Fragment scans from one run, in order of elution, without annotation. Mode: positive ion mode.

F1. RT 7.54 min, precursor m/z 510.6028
Ion m/z	162.130	163.133	164.124	191.107	192.115	193.132	209.182	210.133	211.118	462.728	490.673	491.676	493.361
RA	3.8	12.9	4.0	16.7	36.5	13.7	5.0	100.0	6.3	3.2	3.2	40.5	3.9

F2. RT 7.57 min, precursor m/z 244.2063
Ion m/z	122.158	123.037	160.186	162.880	167.160	176.210	184.218	186.176	188.166	200.113	209.184	226.220	227.218	244.209
RA	1.3	1.9	0.6	1.3	4.5	1.5	0.9	1.7	2.9	0.9	0.8	20.6	10.4	100.0

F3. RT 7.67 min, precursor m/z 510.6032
Ion m/z	133.084	134.091	162.111	163.117	164.123	191.090	192.096	193.102	209.123	210.129
RA	5.8	4.6	9.7	49.5	32.4	41.7	100.0	36.4	3.4	73.8

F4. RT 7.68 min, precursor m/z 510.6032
Ion m/z	162.109	163.119	164.109	191.099	192.088	193.104	209.164	210.128	211.100	493.418
RA	3.7	12.6	3.3	17.3	36.0	14.7	6.5	100.0	6.3	8.6

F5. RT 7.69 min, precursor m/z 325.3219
Ion m/z	165.030	167.126	193.181	197.120	205.108	209.228	219.247	225.140	237.235	241.216	251.288	253.164	255.258	265.202	266.156	267.146	269.203	279.260	289.241	293.346	307.199	308.247
RA	6.2	4.9	4.1	4.9	5.8	5.3	4.4	5.6	6.5	5.6	6.3	6.1	4.3	28.2	14.9	28.9	10.4	16.7	25.6	8.5	100.0	11.1

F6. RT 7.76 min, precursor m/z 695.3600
Ion m/z	581.466	637.296	638.328	652.548	653.491	656.665	657.447	658.615	659.424	660.353	661.419	667.161	677.551	678.513	679.420	686.632	687.606	688.368
RA	4.3	100.0	15.2	7.4	4.5	7.8	4.5	6.6	39.5	11.9	3.6	3.2	4.3	3.1	4.6	46.7	29.7	13.2

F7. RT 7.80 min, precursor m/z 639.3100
Ion m/z	337.024	393.087	394.091	395.092	526.184	527.187	582.247	583.250	639.314
RA	3.5	5.2	7.7	7.5	16.9	31.4	26.2	100.0	14.4

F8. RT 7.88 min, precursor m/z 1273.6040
Ion m/z	525.174	581.273	637.281
RA	12.4	38.1	100.0

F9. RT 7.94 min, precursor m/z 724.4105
Ion m/z	279.216	324.343	472.372	478.323	545.310	563.524	582.275	592.837	618.594	634.373	636.506	637.521	638.463	659.274	664.493	668.414	675.575	680.386	681.488	690.544	706.515	707.563
RA	15.2	14.6	11.1	17.3	13.5	14.8	33.5	25.5	12.8	18.6	15.6	21.3	100.0	17.9	29.5	20.7	25.2	18.6	20.6	21.1	80.3	55.6

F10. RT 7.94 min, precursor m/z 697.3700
Ion m/z	625.865	637.308	638.286	659.300	660.321	688.619
RA	3.5	100.0	10.4	32.9	10.5	14.8

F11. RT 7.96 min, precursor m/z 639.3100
Ion m/z	337.024	393.087	394.090	395.092	526.184	527.187	582.247	583.250	639.313
RA	3.2	4.2	8.0	7.3	15.0	28.1	23.1	100.0	15.1

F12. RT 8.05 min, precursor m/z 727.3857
Ion m/z	313.119	369.183	525.173	557.209	613.270	614.267	669.333	670.338
RA	7.2	30.4	5.5	20.1	75.9	4.0	100.0	4.1

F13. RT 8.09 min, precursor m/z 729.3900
Ion m/z	198.895	220.991	232.995	283.109	289.994	313.122	314.126	369.183	370.186	371.193	557.207	558.211	559.220	613.272	614.274	615.276	642.231	655.551	669.334	670.337	671.339	727.505
RA	3.8	3.9	4.0	4.4	4.3	7.3	5.4	32.4	31.9	5.6	9.1	19.8	6.4	19.2	100.0	39.6	4.7	4.0	22.8	86.6	58.0	4.1

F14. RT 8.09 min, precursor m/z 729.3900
Ion m/z	669.447	670.379	671.333
RA	18.7	100.0	19.4

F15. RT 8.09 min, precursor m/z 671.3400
Ion m/z	181.026	182.030	189.032	227.048	245.094	246.098	283.110	284.114	313.121	314.124	315.126	369.184	370.187	371.189	502.148	557.208	558.211	559.214	613.270	614.274	615.276	671.339
RA	25.5	5.9	3.7	3.7	8.8	5.2	11.5	9.5	26.6	25.1	7.3	65.2	96.1	32.9	3.2	14.9	55.5	34.6	11.8	100.0	73.6	40.8

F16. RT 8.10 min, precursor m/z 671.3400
Ion m/z	369.261	370.244	558.290	613.783	614.386	615.104
RA	5.0	6.4	6.7	30.9	100.0	28.3

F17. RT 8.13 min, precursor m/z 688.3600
Ion m/z	161.824	184.074	210.268	214.889	232.841	233.257	242.965	273.264	317.198	360.997	369.114	388.218	502.220	531.125	672.444	679.176
RA	29.4	100.0	28.8	28.4	29.0	30.2	31.8	34.1	27.3	31.0	37.0	34.8	31.7	41.7	32.0	31.0

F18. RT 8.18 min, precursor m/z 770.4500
Ion m/z	552.322	610.398	669.380	670.476	753.481
RA	7.8	3.3	100.0	5.2	3.8

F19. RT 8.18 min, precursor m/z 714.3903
Ion m/z	181.026	283.110	313.121	369.184	557.207	613.270	669.333
RA	5.0	5.2	13.3	60.2	33.4	100.0	86.5

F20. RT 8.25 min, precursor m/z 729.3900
Ion m/z	669.367	670.341	671.293
RA	16.9	100.0	44.9

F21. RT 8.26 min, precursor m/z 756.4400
Ion m/z	669.344	739.380	747.281	748.168
RA	100.0	10.4	23.0	5.1

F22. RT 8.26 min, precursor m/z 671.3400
Ion m/z	181.026	182.030	189.032	227.048	245.094	246.097	283.110	284.113	313.121	314.124	315.126	369.183	370.187	371.189	502.147	557.207	558.211	559.214	613.268	614.274	615.276	671.338
RA	32.5	8.3	5.2	5.0	8.2	6.5	12.0	10.0	28.8	28.8	10.9	69.2	100.0	51.5	4.1	11.5	53.8	51.6	5.4	65.4	96.0	48.1

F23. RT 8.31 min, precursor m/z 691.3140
Ion m/z	570.065	631.324	673.284	674.366	682.150	683.033
RA	5.1	3.1	7.4	6.8	100.0	12.4

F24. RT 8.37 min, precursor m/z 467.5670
Ion m/z	120.081	121.087	167.093
RA	34.5	53.1	100.0

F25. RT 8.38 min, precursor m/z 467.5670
Ion m/z	120.053	121.091	167.076	168.128	407.321	421.498	432.368	449.492	450.432
RA	20.4	22.8	100.0	4.4	4.7	32.1	3.4	49.6	4.8

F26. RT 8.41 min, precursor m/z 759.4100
Ion m/z	241.063	245.094	371.199	401.210	701.359
RA	5.9	11.2	5.6	100.0	35.6

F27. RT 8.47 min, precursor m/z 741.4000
Ion m/z	369.183	571.225	599.248	627.285	683.348
RA	14.4	4.9	3.4	35.0	100.0

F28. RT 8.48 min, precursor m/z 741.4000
Ion m/z	683.395
RA	100.0

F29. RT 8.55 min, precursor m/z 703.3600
Ion m/z	101.060	189.031	190.035	191.036	241.063	242.066	243.068	245.094	246.098	247.099	302.158	401.209	402.213	403.215	703.369
RA	3.9	30.0	11.1	3.5	30.8	18.5	4.8	62.5	38.5	9.8	4.1	66.3	100.0	61.6	30.2

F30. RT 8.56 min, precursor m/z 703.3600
Ion m/z	245.114	372.249	401.359	402.240	403.184	646.366	647.338
RA	4.1	3.1	73.8	100.0	35.4	7.2	4.1

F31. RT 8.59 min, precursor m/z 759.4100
Ion m/z	241.063	245.095	283.264	284.267	301.157	371.198	401.210	701.359
RA	7.2	12.2	14.1	5.6	3.6	3.7	100.0	38.5

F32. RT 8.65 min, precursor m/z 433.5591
Ion m/z	114.072	133.081	415.467
RA	3.7	100.0	33.2

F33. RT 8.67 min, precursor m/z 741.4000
Ion m/z	170.056	219.175	220.179	229.827	303.166	309.280	310.279	369.185	409.825	432.784	521.335	522.337	523.338	552.629	556.171	627.285	653.769	683.348	701.438	723.263
RA	22.0	93.9	38.3	7.3	20.7	20.5	7.0	10.3	7.8	10.0	44.9	100.0	18.8	7.3	8.8	25.2	7.6	83.2	6.9	33.8

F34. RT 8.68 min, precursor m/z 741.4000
Ion m/z	219.217	220.255	303.219	304.178	521.405	522.383	523.422	611.418	651.403	656.709	681.303	682.298	683.413	684.535	698.320	699.579	703.204	705.390	709.458	722.620	723.519	724.470
RA	12.7	5.3	10.8	4.6	19.8	37.6	11.0	4.9	5.3	6.9	12.8	7.6	100.0	5.1	4.5	4.5	4.2	4.9	6.9	11.3	27.4	13.5

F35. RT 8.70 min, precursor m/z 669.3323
Ion m/z	181.027	189.032	227.048	245.094	283.110	313.121	339.173	369.184	383.199	501.146	557.208	613.271	669.334
RA	17.7	3.2	3.1	7.5	12.6	32.7	3.1	100.0	3.7	4.0	55.3	92.6	40.6

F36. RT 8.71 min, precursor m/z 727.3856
Ion m/z	386.876	427.173	428.512	522.963	615.223	632.640	637.935	653.378	667.599	669.344	670.222	671.423	674.560	682.255	684.680	691.382	693.455	699.488	701.610	709.419	718.771	727.392
RA	10.0	26.5	5.6	5.9	10.1	6.0	6.7	5.7	9.9	100.0	7.9	46.2	7.7	8.4	6.6	15.4	10.6	9.9	6.2	14.9	7.5	38.7

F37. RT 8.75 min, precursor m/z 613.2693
Ion m/z	181.027	189.032	227.048	245.094	283.110	313.121	369.184	501.145	557.208	613.271
RA	7.2	4.8	5.4	8.4	13.2	100.0	29.5	8.8	80.6	35.6

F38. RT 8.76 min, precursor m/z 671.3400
Ion m/z	181.027	182.030	189.031	227.047	245.094	246.097	283.110	284.114	313.121	314.124	315.126	369.184	370.187	371.189	502.149	557.208	558.211	559.214	613.269	614.274	615.277	671.340
RA	23.7	5.9	3.6	3.0	9.0	4.7	10.2	9.0	25.2	22.4	5.7	68.1	91.3	25.8	4.1	14.9	56.8	28.6	11.3	100.0	58.2	32.0

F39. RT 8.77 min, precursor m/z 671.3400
Ion m/z	369.176	370.204	558.237	613.579	614.361	615.219
RA	4.0	5.4	5.6	18.6	100.0	36.2

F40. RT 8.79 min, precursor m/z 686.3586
Ion m/z	204.161	431.214	459.324	505.603	544.491	569.354	588.814	609.502	625.026	626.794	627.470	628.415	629.185	630.334	642.142	649.182	651.755	654.413	667.724	668.807	669.526	677.716
RA	14.1	8.7	11.1	7.3	10.0	7.3	13.3	17.3	9.0	10.7	25.4	15.5	16.6	27.5	19.9	6.9	10.8	9.3	37.2	33.3	100.0	10.0

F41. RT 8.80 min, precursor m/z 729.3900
Ion m/z	267.111	283.319	429.410	613.323	614.313	615.424	637.372	641.426	644.076	644.822	647.745	669.343	670.394	671.468	684.576	710.981	711.734	712.709
RA	6.3	3.1	3.7	8.9	8.4	3.2	3.6	3.3	5.4	4.1	4.9	69.5	100.0	27.7	3.3	7.3	11.0	3.8

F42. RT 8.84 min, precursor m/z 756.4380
Ion m/z	457.177	540.170	607.709	613.436	656.467	669.336	670.341	671.369	693.227	696.478	697.497	698.465	699.372	708.406	710.682	713.493	720.443	726.437	737.388	738.547	739.675	747.555
RA	11.5	5.2	5.6	7.4	9.2	100.0	6.4	12.5	6.5	12.0	21.1	33.2	7.4	7.0	11.3	27.4	5.1	5.9	12.2	12.5	6.5	5.7

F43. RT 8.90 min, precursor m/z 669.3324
Ion m/z	181.027	227.048	245.095	283.110	313.121	369.184	383.199	501.146	557.207	613.271	669.334
RA	19.0	3.1	7.7	12.3	33.2	100.0	3.1	3.9	55.0	88.1	38.1

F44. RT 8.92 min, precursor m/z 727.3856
Ion m/z	271.138	327.687	386.436	393.420	449.223	471.400	521.214	537.369	573.530	613.002	637.549	641.949	645.377	667.402	668.813	669.473	691.578	696.558	701.646	708.574	709.481	710.431
RA	4.2	4.3	4.5	5.3	7.3	4.4	5.7	6.3	5.7	7.9	5.5	7.2	4.4	34.4	35.1	100.0	5.9	4.3	5.1	5.1	23.8	4.7

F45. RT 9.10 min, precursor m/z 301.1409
Ion m/z	177.092	213.181	217.179	240.245	241.193	243.120	244.962	255.226	259.298	269.314	273.242	283.283	284.294
RA	3.9	10.6	3.9	25.0	7.8	4.8	7.5	6.6	7.1	13.7	19.0	100.0	35.6

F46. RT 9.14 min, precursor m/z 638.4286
Ion m/z	165.031	184.073	229.099	241.063	297.126	298.129	353.188	354.192	393.086	394.090	525.224	526.164	526.230	581.289	582.212	582.292
RA	14.5	3.6	3.1	5.9	8.1	7.2	59.3	68.5	4.8	3.6	7.7	8.8	21.6	13.4	18.8	100.0

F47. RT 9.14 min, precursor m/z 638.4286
Ion m/z	353.232	354.205	526.265	581.360	582.287
RA	4.3	5.2	3.5	14.5	100.0

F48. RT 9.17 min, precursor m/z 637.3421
Ion m/z	165.032	241.063	297.126	353.189	393.088	525.159	525.225	581.216	581.287	637.345
RA	14.5	7.4	11.5	100.0	5.3	7.2	23.0	14.1	86.5	98.5

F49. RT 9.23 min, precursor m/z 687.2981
Ion m/z	198.993	331.087	387.150	519.111	575.174	631.237	687.300
RA	21.4	26.2	69.8	15.8	81.2	100.0	22.2

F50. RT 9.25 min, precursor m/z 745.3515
Ion m/z	381.255	489.459	599.378	603.866	651.409	659.233	660.239	685.344	686.514	687.502	700.417	701.531	702.513	703.556	706.927	709.312	710.539	713.438	726.642	727.534	728.513	736.995
RA	4.3	6.1	7.8	6.3	4.7	8.3	11.4	19.6	6.4	14.4	5.7	42.0	100.0	5.7	6.6	6.6	5.9	9.0	9.7	41.3	39.2	4.7

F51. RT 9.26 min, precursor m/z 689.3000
Ion m/z	198.993	200.990	331.087	332.090	333.084	387.150	388.153	389.147	521.109	575.176	576.177	577.172	632.240	633.235	689.298
RA	5.7	16.8	4.1	3.7	20.5	7.7	11.0	57.9	14.0	3.1	13.4	77.4	14.4	100.0	23.6

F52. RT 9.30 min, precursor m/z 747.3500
Ion m/z	435.179	547.350	562.062	617.354	618.467	640.050	653.671	662.247	663.226	665.212	670.543	686.513	687.313	688.296	689.476	690.271	703.757	711.265	714.568	715.496	729.632	730.382
RA	11.7	11.9	13.0	8.2	8.2	14.3	9.4	11.9	8.7	9.7	16.0	13.4	97.2	51.4	16.0	8.3	26.0	21.3	9.3	16.3	44.7	100.0

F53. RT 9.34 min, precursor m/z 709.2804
Ion m/z	463.166	651.322	709.281
RA	1.6	25.5	100.0

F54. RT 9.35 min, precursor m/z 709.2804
Ion m/z	651.318	652.373	659.283
RA	100.0	6.8	13.4

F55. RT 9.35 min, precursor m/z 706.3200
Ion m/z	576.355	577.329	646.284	687.709	689.210
RA	3.8	5.5	7.4	3.8	100.0

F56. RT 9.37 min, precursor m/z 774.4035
Ion m/z	525.894	547.214	637.560	643.541	664.546	687.439	688.262	689.277	692.279	697.593	704.880	713.789	714.494	715.602	716.513	730.280	742.473	744.369	748.845	756.358	757.641	774.401
RA	7.0	7.2	7.9	7.2	7.0	13.8	8.9	30.0	6.9	29.0	8.9	10.4	21.4	7.5	31.2	9.7	8.1	7.0	6.9	32.1	23.6	100.0

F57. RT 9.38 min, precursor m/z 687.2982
Ion m/z	198.993	331.087	387.150	519.111	575.174	631.237	687.300
RA	22.2	27.4	69.6	16.7	80.9	100.0	21.1

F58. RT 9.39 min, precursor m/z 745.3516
Ion m/z	300.122	353.252	421.299	487.195	490.539	497.223	615.458	625.629	659.757	660.560	671.563	685.415	686.831	687.527	701.415	702.406	709.869	713.569	720.136	727.611	728.650	733.659
RA	10.1	10.5	12.0	8.9	7.7	7.2	7.0	6.5	12.3	18.5	13.7	37.0	21.9	14.6	25.5	7.0	7.6	11.2	15.9	100.0	24.0	15.9

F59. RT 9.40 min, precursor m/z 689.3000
Ion m/z	198.993	200.989	331.087	332.090	333.084	387.150	388.153	389.147	520.114	521.109	575.177	576.178	577.172	632.240	633.235	689.298
RA	6.4	17.7	4.5	4.1	22.1	10.6	13.2	61.9	3.7	14.1	4.4	19.0	78.8	21.6	100.0	24.4

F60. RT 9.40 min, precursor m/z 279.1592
Ion m/z	149.024	279.157
RA	100.0	4.7

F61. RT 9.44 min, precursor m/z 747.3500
Ion m/z	453.300	539.976	561.519	599.494	603.260	612.792	619.134	649.372	651.691	662.134	663.291	673.187	687.160	688.137	689.379	703.410	711.211	721.463	728.222	729.429	730.398	739.184
RA	7.2	6.6	12.0	9.3	8.5	11.6	7.4	7.7	6.6	9.6	15.4	7.2	20.0	28.6	28.2	16.2	22.3	7.8	6.8	92.0	100.0	27.6

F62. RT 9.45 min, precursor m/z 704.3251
Ion m/z	98.103	102.110	105.954	145.813	184.074	280.948	295.958	303.133	329.697	371.189	430.237	439.420	630.180
RA	8.0	7.8	8.7	8.3	100.0	7.1	7.8	8.6	10.4	8.2	7.7	9.2	8.4

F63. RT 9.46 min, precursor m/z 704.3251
Ion m/z	184.164	374.152	545.223	569.126	619.126	620.060	628.175	629.483	630.419	644.289	645.365	646.428	648.349	652.799	659.794	668.684	669.418	672.643	685.605	686.651	687.402	695.274
RA	27.0	6.1	5.9	7.4	33.7	11.7	6.6	8.7	11.6	25.2	17.0	16.7	7.3	7.6	8.6	8.2	8.2	5.8	17.8	63.2	100.0	40.4

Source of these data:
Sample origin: Homo sapiens
Acquired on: LTQ Velos ETD
Method: LC-MS/MS lipidomics, positive mode
Material: cerebrospinal fluid
Clinical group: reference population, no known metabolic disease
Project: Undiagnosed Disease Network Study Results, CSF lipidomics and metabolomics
